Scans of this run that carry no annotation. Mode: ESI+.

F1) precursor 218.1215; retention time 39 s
mass=90.027;height=3
mass=101.029;height=4
mass=118.060;height=4
mass=125.033;height=2
mass=126.065;height=18
mass=127.067;height=3
mass=130.980;height=3
mass=144.077;height=33
mass=154.064;height=9
mass=182.063;height=4
mass=190.087;height=3
mass=196.098;height=2
mass=202.027;height=2
mass=218.122;height=100

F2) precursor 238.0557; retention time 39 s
mass=115.059;height=5
mass=120.055;height=100
mass=121.060;height=13
mass=126.064;height=9
mass=132.057;height=5
mass=139.066;height=6
mass=164.050;height=25
mass=174.038;height=7
mass=178.064;height=5
mass=192.047;height=43
mass=192.084;height=8
mass=220.085;height=10
mass=220.114;height=9
mass=238.055;height=45

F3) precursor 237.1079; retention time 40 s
mass=115.013;height=4
mass=120.054;height=100
mass=121.057;height=11
mass=130.976;height=5
mass=137.033;height=4
mass=146.034;height=5
mass=147.020;height=6
mass=149.057;height=5
mass=164.047;height=8
mass=178.065;height=5
mass=192.046;height=48
mass=207.007;height=5
mass=220.089;height=7
mass=237.110;height=30

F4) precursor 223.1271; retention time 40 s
mass=101.031;height=7
mass=120.056;height=16
mass=123.065;height=22
mass=125.046;height=5
mass=136.077;height=3
mass=136.995;height=3
mass=156.055;height=3
mass=161.044;height=3
mass=166.985;height=3
mass=168.090;height=3
mass=175.045;height=3
mass=178.064;height=3
mass=192.031;height=3
mass=223.127;height=100

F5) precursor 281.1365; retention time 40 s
mass=91.022;height=4
mass=116.043;height=5
mass=119.024;height=4
mass=120.054;height=13
mass=136.051;height=100
mass=137.055;height=14
mass=165.029;height=3
mass=182.062;height=12
mass=235.128;height=3
mass=236.113;height=3
mass=263.123;height=4
mass=264.105;height=3
mass=279.121;height=4
mass=281.136;height=54

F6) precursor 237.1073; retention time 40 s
mass=116.044;height=4
mass=120.004;height=4
mass=120.055;height=100
mass=121.059;height=12
mass=130.038;height=4
mass=136.015;height=8
mass=137.048;height=4
mass=139.061;height=5
mass=162.030;height=4
mass=164.050;height=17
mass=183.077;height=6
mass=192.046;height=57
mass=219.097;height=8
mass=237.105;height=19

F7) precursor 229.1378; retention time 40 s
mass=84.050;height=13
mass=84.929;height=6
mass=110.033;height=9
mass=124.987;height=5
mass=133.006;height=6
mass=137.074;height=5
mass=144.999;height=4
mass=164.085;height=7
mass=182.098;height=13
mass=183.098;height=5
mass=201.132;height=5
mass=204.950;height=8
mass=210.089;height=7
mass=229.138;height=100

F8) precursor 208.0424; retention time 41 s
mass=144.021;height=13
mass=145.025;height=2
mass=148.015;height=3
mass=162.033;height=100
mass=163.036;height=10
mass=190.030;height=26
mass=208.043;height=30

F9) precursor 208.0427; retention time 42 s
mass=144.021;height=15
mass=148.015;height=3
mass=162.033;height=100
mass=163.037;height=9
mass=190.031;height=31
mass=191.034;height=2
mass=208.044;height=25

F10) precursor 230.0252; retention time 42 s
mass=84.050;height=5
mass=86.066;height=6
mass=101.036;height=2
mass=110.042;height=2
mass=129.078;height=4
mass=130.060;height=3
mass=173.109;height=2
mass=183.134;height=2
mass=185.085;height=2
mass=185.145;height=2
mass=207.062;height=2
mass=213.059;height=2
mass=221.025;height=2
mass=230.027;height=100

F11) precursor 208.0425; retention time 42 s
mass=144.021;height=13
mass=148.016;height=2
mass=162.033;height=100
mass=163.036;height=8
mass=190.031;height=25
mass=208.043;height=21

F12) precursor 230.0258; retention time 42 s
mass=84.049;height=2
mass=84.997;height=1
mass=115.047;height=1
mass=120.055;height=1
mass=130.063;height=3
mass=135.039;height=1
mass=147.089;height=4
mass=157.081;height=1
mass=162.992;height=1
mass=168.064;height=1
mass=170.060;height=2
mass=183.131;height=1
mass=191.110;height=1
mass=230.026;height=100

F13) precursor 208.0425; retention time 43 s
mass=144.021;height=13
mass=162.033;height=100
mass=163.036;height=7
mass=190.031;height=26
mass=191.035;height=2
mass=208.043;height=23

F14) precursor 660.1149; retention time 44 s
mass=162.032;height=7
mass=199.983;height=16
mass=202.001;height=15
mass=208.040;height=6
mass=217.994;height=10
mass=236.011;height=6
mass=245.992;height=40
mass=246.996;height=6
mass=264.004;height=22
mass=282.013;height=12
mass=453.056;height=100
mass=454.057;height=29
mass=471.064;height=17
mass=472.070;height=7

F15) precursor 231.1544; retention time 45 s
mass=86.066;height=100
mass=87.070;height=11
mass=100.045;height=4
mass=118.062;height=6
mass=120.053;height=4
mass=126.026;height=4
mass=130.059;height=4
mass=142.061;height=3
mass=146.063;height=4
mass=171.003;height=3
mass=213.058;height=5
mass=215.077;height=12
mass=216.077;height=14
mass=231.156;height=43

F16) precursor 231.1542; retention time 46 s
mass=86.066;height=100
mass=87.068;height=3
mass=118.059;height=3
mass=126.029;height=3
mass=184.112;height=2
mass=185.147;height=3
mass=199.983;height=2
mass=200.053;height=3
mass=215.077;height=8
mass=216.077;height=3
mass=231.154;height=36

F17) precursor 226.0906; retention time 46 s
mass=82.034;height=6
mass=101.031;height=7
mass=115.048;height=3
mass=125.046;height=2
mass=126.029;height=29
mass=127.034;height=2
mass=152.045;height=6
mass=166.068;height=3
mass=168.081;height=2
mass=189.086;height=4
mass=199.985;height=3
mass=207.094;height=10
mass=208.083;height=3
mass=226.091;height=100

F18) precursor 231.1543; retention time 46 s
mass=86.066;height=100
mass=87.070;height=4
mass=100.048;height=3
mass=101.033;height=2
mass=118.059;height=4
mass=166.104;height=3
mass=184.114;height=3
mass=185.145;height=6
mass=200.054;height=5
mass=209.020;height=2
mass=215.075;height=11
mass=216.077;height=3
mass=231.154;height=54

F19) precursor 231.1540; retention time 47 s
mass=86.066;height=100
mass=87.068;height=3
mass=118.061;height=7
mass=166.100;height=4
mass=184.114;height=13
mass=185.117;height=2
mass=185.145;height=6
mass=200.052;height=3
mass=214.126;height=2
mass=215.076;height=15
mass=216.077;height=3
mass=231.154;height=47

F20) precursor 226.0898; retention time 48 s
mass=82.034;height=4
mass=83.016;height=2
mass=101.031;height=2
mass=125.046;height=2
mass=126.029;height=14
mass=127.015;height=5
mass=134.034;height=2
mass=147.089;height=3
mass=153.031;height=4
mass=203.004;height=5
mass=208.076;height=4
mass=209.071;height=2
mass=211.073;height=2
mass=226.091;height=100

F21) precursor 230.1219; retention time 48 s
mass=86.065;height=76
mass=116.044;height=9
mass=120.053;height=2
mass=138.103;height=2
mass=166.101;height=23
mass=167.104;height=3
mass=184.113;height=46
mass=185.117;height=6
mass=194.096;height=6
mass=195.100;height=2
mass=200.051;height=6
mass=215.077;height=19
mass=216.083;height=2
mass=230.121;height=100

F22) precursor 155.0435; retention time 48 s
mass=78.981;height=5
mass=97.962;height=4
mass=109.074;height=4
mass=113.934;height=22
mass=114.030;height=4
mass=116.902;height=4
mass=131.949;height=7
mass=131.999;height=4
mass=136.012;height=5
mass=141.015;height=5
mass=155.047;height=100

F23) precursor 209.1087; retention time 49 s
mass=107.057;height=8
mass=125.963;height=8
mass=144.916;height=8
mass=144.995;height=11
mass=152.016;height=8
mass=154.024;height=9
mass=158.943;height=8
mass=161.029;height=8
mass=162.033;height=52
mass=168.009;height=9
mass=190.030;height=31
mass=191.103;height=8
mass=192.078;height=8
mass=209.108;height=100

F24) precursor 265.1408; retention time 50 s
mass=119.047;height=2
mass=123.063;height=4
mass=130.057;height=4
mass=152.049;height=3
mass=165.080;height=18
mass=166.061;height=5
mass=166.082;height=8
mass=173.858;height=2
mass=185.047;height=2
mass=189.028;height=2
mass=194.891;height=2
mass=220.092;height=2
mass=251.766;height=2
mass=265.140;height=100

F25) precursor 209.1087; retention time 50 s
mass=84.050;height=8
mass=84.930;height=7
mass=119.058;height=9
mass=136.024;height=7
mass=144.020;height=11
mass=144.081;height=7
mass=148.088;height=13
mass=162.033;height=31
mass=180.069;height=6
mass=190.030;height=17
mass=191.045;height=8
mass=193.035;height=9
mass=207.001;height=6
mass=209.108;height=100

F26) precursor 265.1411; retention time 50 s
mass=83.022;height=3
mass=84.049;height=4
mass=123.066;height=5
mass=129.080;height=4
mass=131.050;height=2
mass=136.908;height=3
mass=152.051;height=5
mass=165.080;height=33
mass=166.085;height=5
mass=187.091;height=2
mass=187.112;height=2
mass=200.020;height=2
mass=263.125;height=3
mass=265.141;height=100

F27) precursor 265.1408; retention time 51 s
mass=84.050;height=4
mass=86.029;height=2
mass=123.059;height=2
mass=137.033;height=2
mass=163.065;height=5
mass=165.081;height=18
mass=166.084;height=4
mass=209.070;height=3
mass=215.126;height=2
mass=223.040;height=3
mass=230.061;height=2
mass=242.101;height=3
mass=248.070;height=3
mass=265.140;height=100

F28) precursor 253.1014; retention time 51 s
mass=120.054;height=100
mass=125.043;height=25
mass=128.019;height=17
mass=145.042;height=20
mass=156.060;height=23
mass=160.052;height=20
mass=166.066;height=65
mass=181.065;height=16
mass=207.097;height=32
mass=207.966;height=19
mass=217.044;height=18
mass=227.040;height=18
mass=235.095;height=21
mass=236.073;height=20

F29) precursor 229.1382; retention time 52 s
mass=86.066;height=20
mass=114.040;height=5
mass=116.044;height=60
mass=147.092;height=3
mass=165.064;height=3
mass=166.100;height=27
mass=182.056;height=3
mass=182.099;height=4
mass=184.113;height=75
mass=185.114;height=5
mass=186.939;height=6
mass=194.099;height=4
mass=215.076;height=8
mass=229.138;height=100

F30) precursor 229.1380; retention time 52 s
mass=86.066;height=25
mass=114.043;height=3
mass=116.044;height=68
mass=117.049;height=4
mass=144.080;height=3
mass=166.101;height=23
mass=170.996;height=3
mass=182.108;height=6
mass=183.063;height=5
mass=184.114;height=42
mass=194.099;height=5
mass=211.045;height=3
mass=215.075;height=7
mass=229.138;height=100

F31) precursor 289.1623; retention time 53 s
mass=81.002;height=4
mass=101.032;height=13
mass=110.037;height=4
mass=147.090;height=5
mass=159.051;height=6
mass=189.016;height=4
mass=189.102;height=7
mass=197.048;height=6
mass=200.079;height=3
mass=212.038;height=5
mass=227.120;height=4
mass=242.000;height=5
mass=266.097;height=4
mass=289.163;height=100

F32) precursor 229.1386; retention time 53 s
mass=86.065;height=39
mass=116.044;height=74
mass=117.044;height=3
mass=166.102;height=7
mass=182.066;height=2
mass=182.107;height=3
mass=184.113;height=16
mass=185.143;height=3
mass=197.111;height=2
mass=206.042;height=2
mass=210.107;height=2
mass=211.040;height=4
mass=215.075;height=2
mass=229.138;height=100

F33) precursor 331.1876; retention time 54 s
mass=86.064;height=56
mass=141.076;height=18
mass=186.104;height=100
mass=193.065;height=21
mass=200.086;height=20
mass=213.141;height=42
mass=214.102;height=27
mass=227.155;height=23
mass=233.135;height=19
mass=237.074;height=21
mass=243.121;height=29
mass=260.748;height=18
mass=267.013;height=18
mass=271.131;height=18

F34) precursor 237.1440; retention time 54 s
mass=84.046;height=10
mass=101.031;height=18
mass=117.042;height=8
mass=137.084;height=33
mass=138.029;height=8
mass=142.027;height=10
mass=144.040;height=7
mass=155.097;height=11
mass=172.054;height=11
mass=192.044;height=20
mass=208.942;height=7
mass=211.091;height=6
mass=220.114;height=9
mass=237.145;height=100

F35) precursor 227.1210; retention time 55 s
mass=86.066;height=58
mass=101.028;height=12
mass=113.046;height=9
mass=116.043;height=93
mass=126.028;height=14
mass=164.083;height=8
mass=183.056;height=10
mass=198.029;height=9
mass=203.125;height=8
mass=205.106;height=8
mass=206.122;height=10
mass=209.071;height=13
mass=210.050;height=12
mass=227.123;height=100

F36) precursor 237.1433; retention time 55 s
mass=101.031;height=16
mass=107.020;height=13
mass=114.031;height=11
mass=135.025;height=9
mass=137.083;height=43
mass=138.085;height=10
mass=142.027;height=28
mass=143.026;height=9
mass=179.095;height=11
mass=192.046;height=26
mass=213.903;height=18
mass=219.103;height=12
mass=221.080;height=11
mass=237.144;height=100

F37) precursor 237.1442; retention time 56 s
mass=101.031;height=17
mass=103.044;height=6
mass=114.026;height=11
mass=137.085;height=41
mass=142.025;height=45
mass=152.002;height=6
mass=163.092;height=5
mass=164.049;height=6
mass=192.046;height=12
mass=205.023;height=6
mass=214.077;height=5
mass=221.069;height=5
mass=226.058;height=6
mass=237.145;height=100

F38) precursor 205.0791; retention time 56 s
mass=118.038;height=15
mass=132.056;height=8
mass=144.057;height=14
mass=146.036;height=50
mass=147.041;height=2
mass=159.070;height=7
mass=170.039;height=6
mass=188.051;height=100
mass=189.055;height=7
mass=205.080;height=14

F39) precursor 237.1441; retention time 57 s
mass=83.018;height=13
mass=114.032;height=8
mass=120.052;height=6
mass=122.055;height=5
mass=137.082;height=46
mass=142.027;height=26
mass=164.048;height=14
mass=179.107;height=5
mass=190.033;height=5
mass=194.923;height=4
mass=198.007;height=4
mass=206.103;height=5
mass=221.133;height=7
mass=237.144;height=100

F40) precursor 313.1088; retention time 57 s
mass=104.024;height=55
mass=116.045;height=18
mass=118.059;height=21
mass=119.022;height=23
mass=123.056;height=15
mass=136.051;height=100
mass=166.032;height=20
mass=182.063;height=20
mass=184.119;height=16
mass=253.137;height=25
mass=267.092;height=19
mass=302.133;height=21
mass=311.153;height=27
mass=313.106;height=29

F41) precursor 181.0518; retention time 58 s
mass=80.020;height=3
mass=84.012;height=3
mass=84.050;height=3
mass=84.932;height=2
mass=97.939;height=3
mass=113.939;height=2
mass=116.048;height=2
mass=124.024;height=28
mass=129.077;height=8
mass=141.934;height=3
mass=145.033;height=2
mass=156.988;height=2
mass=171.033;height=2
mass=181.052;height=100

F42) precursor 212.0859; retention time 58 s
mass=84.929;height=29
mass=86.065;height=32
mass=87.014;height=28
mass=100.014;height=17
mass=102.995;height=19
mass=110.039;height=17
mass=126.071;height=21
mass=142.020;height=18
mass=143.986;height=19
mass=153.072;height=23
mass=176.056;height=18
mass=194.072;height=100
mass=199.002;height=21
mass=202.021;height=18

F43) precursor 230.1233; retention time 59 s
mass=86.066;height=83
mass=87.068;height=5
mass=116.043;height=50
mass=117.047;height=3
mass=118.058;height=5
mass=132.076;height=9
mass=161.044;height=3
mass=166.102;height=18
mass=167.103;height=3
mass=184.112;height=64
mass=185.117;height=8
mass=185.150;height=6
mass=197.080;height=3
mass=230.122;height=100

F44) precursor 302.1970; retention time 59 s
mass=84.049;height=18
mass=86.066;height=26
mass=126.033;height=17
mass=184.023;height=16
mass=185.145;height=73
mass=187.089;height=53
mass=188.090;height=18
mass=203.124;height=29
mass=213.143;height=100
mass=214.146;height=17
mass=226.057;height=21
mass=285.168;height=20
mass=300.181;height=44
mass=302.197;height=27

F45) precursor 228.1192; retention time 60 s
mass=86.065;height=45
mass=116.044;height=100
mass=124.053;height=5
mass=126.040;height=6
mass=135.055;height=5
mass=137.048;height=5
mass=164.050;height=7
mass=166.100;height=10
mass=178.950;height=5
mass=181.929;height=7
mass=182.108;height=23
mass=184.113;height=54
mass=191.061;height=5
mass=228.117;height=50

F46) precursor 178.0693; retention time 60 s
mass=102.028;height=11
mass=104.025;height=48
mass=122.071;height=8
mass=130.063;height=8
mass=131.984;height=26
mass=136.010;height=7
mass=145.065;height=8
mass=149.990;height=9
mass=155.013;height=9
mass=157.006;height=10
mass=158.048;height=7
mass=158.938;height=28
mass=161.038;height=13
mass=178.070;height=100

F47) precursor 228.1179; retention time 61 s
mass=86.066;height=30
mass=112.965;height=4
mass=116.044;height=100
mass=117.048;height=5
mass=127.014;height=4
mass=132.026;height=3
mass=137.053;height=3
mass=153.035;height=4
mass=166.101;height=9
mass=178.996;height=6
mass=182.108;height=10
mass=184.115;height=18
mass=186.935;height=7
mass=228.118;height=48

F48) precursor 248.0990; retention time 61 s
mass=86.066;height=12
mass=110.043;height=10
mass=124.060;height=7
mass=136.092;height=6
mass=176.089;height=8
mass=194.978;height=8
mass=195.981;height=7
mass=196.131;height=7
mass=201.053;height=8
mass=202.054;height=23
mass=215.062;height=18
mass=218.079;height=8
mass=230.083;height=16
mass=248.099;height=100

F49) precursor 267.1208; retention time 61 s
mass=84.013;height=21
mass=120.054;height=28
mass=136.910;height=20
mass=140.070;height=22
mass=146.072;height=20
mass=156.058;height=21
mass=166.064;height=100
mass=181.054;height=20
mass=193.140;height=21
mass=218.068;height=21
mass=222.112;height=31
mass=224.129;height=30
mass=231.061;height=27
mass=267.118;height=97

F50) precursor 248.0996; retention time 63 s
mass=121.970;height=4
mass=126.981;height=4
mass=187.066;height=7
mass=194.979;height=4
mass=202.054;height=6
mass=202.126;height=4
mass=204.061;height=4
mass=214.056;height=9
mass=215.062;height=7
mass=216.062;height=4
mass=217.080;height=6
mass=230.087;height=41
mass=232.073;height=5
mass=248.101;height=100

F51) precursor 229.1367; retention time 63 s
mass=86.065;height=53
mass=87.071;height=8
mass=114.037;height=4
mass=115.010;height=2
mass=116.043;height=80
mass=129.079;height=3
mass=140.995;height=2
mass=160.063;height=3
mass=168.012;height=2
mass=182.107;height=3
mass=186.107;height=2
mass=210.109;height=4
mass=212.110;height=3
mass=229.137;height=100

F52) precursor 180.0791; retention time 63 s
mass=84.050;height=5
mass=86.066;height=8
mass=87.068;height=2
mass=107.985;height=3
mass=111.941;height=4
mass=124.024;height=84
mass=129.077;height=5
mass=134.070;height=5
mass=137.052;height=3
mass=138.059;height=2
mass=157.017;height=4
mass=162.046;height=2
mass=173.101;height=3
mass=180.079;height=100

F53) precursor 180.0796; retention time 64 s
mass=80.017;height=3
mass=84.050;height=6
mass=111.982;height=3
mass=120.024;height=3
mass=123.999;height=2
mass=124.025;height=37
mass=126.981;height=3
mass=129.077;height=3
mass=134.075;height=3
mass=137.008;height=2
mass=149.034;height=3
mass=162.947;height=4
mass=167.024;height=3
mass=180.080;height=100

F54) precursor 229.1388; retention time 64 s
mass=86.065;height=79
mass=89.908;height=3
mass=96.030;height=4
mass=101.032;height=3
mass=116.044;height=97
mass=117.047;height=5
mass=122.034;height=3
mass=123.041;height=4
mass=129.076;height=3
mass=167.957;height=4
mass=183.019;height=3
mass=199.101;height=3
mass=218.028;height=3
mass=229.139;height=100

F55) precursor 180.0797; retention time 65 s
mass=84.050;height=2
mass=87.909;height=2
mass=93.027;height=2
mass=97.037;height=3
mass=124.025;height=20
mass=129.076;height=2
mass=136.899;height=2
mass=138.067;height=2
mass=152.933;height=2
mass=163.041;height=3
mass=165.001;height=2
mass=174.034;height=3
mass=176.007;height=3
mass=180.079;height=100

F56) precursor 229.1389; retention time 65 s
mass=86.066;height=46
mass=87.069;height=3
mass=116.044;height=100
mass=117.044;height=5
mass=152.001;height=3
mass=168.079;height=2
mass=179.040;height=2
mass=184.116;height=3
mass=229.139;height=66

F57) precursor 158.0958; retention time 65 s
mass=84.013;height=32
mass=90.917;height=5
mass=112.085;height=8
mass=113.940;height=5
mass=114.066;height=5
mass=116.948;height=5
mass=128.922;height=8
mass=130.026;height=4
mass=130.064;height=5
mass=136.995;height=5
mass=139.086;height=5
mass=140.083;height=92
mass=141.092;height=5
mass=158.094;height=100

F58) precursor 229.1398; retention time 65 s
mass=86.066;height=36
mass=116.044;height=100
mass=117.046;height=6
mass=184.114;height=2
mass=186.930;height=2
mass=210.094;height=5
mass=229.139;height=81

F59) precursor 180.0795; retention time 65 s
mass=80.018;height=7
mass=105.024;height=4
mass=111.016;height=4
mass=117.045;height=5
mass=124.025;height=32
mass=133.954;height=6
mass=134.917;height=5
mass=135.018;height=5
mass=135.956;height=5
mass=140.940;height=6
mass=151.092;height=4
mass=158.010;height=7
mass=177.971;height=4
mass=180.079;height=100

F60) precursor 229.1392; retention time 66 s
mass=86.066;height=36
mass=87.069;height=4
mass=101.032;height=3
mass=116.044;height=100
mass=117.045;height=3
mass=128.046;height=3
mass=145.907;height=3
mass=152.050;height=3
mass=154.060;height=3
mass=184.112;height=3
mass=210.098;height=11
mass=211.099;height=4
mass=212.156;height=3
mass=229.139;height=98

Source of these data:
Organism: Homo sapiens
Mass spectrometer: maXis
Treatment: storage in 100% ethanol
Material: feces on swab
Project: 20200205 FecalKit LCMS Evaluation
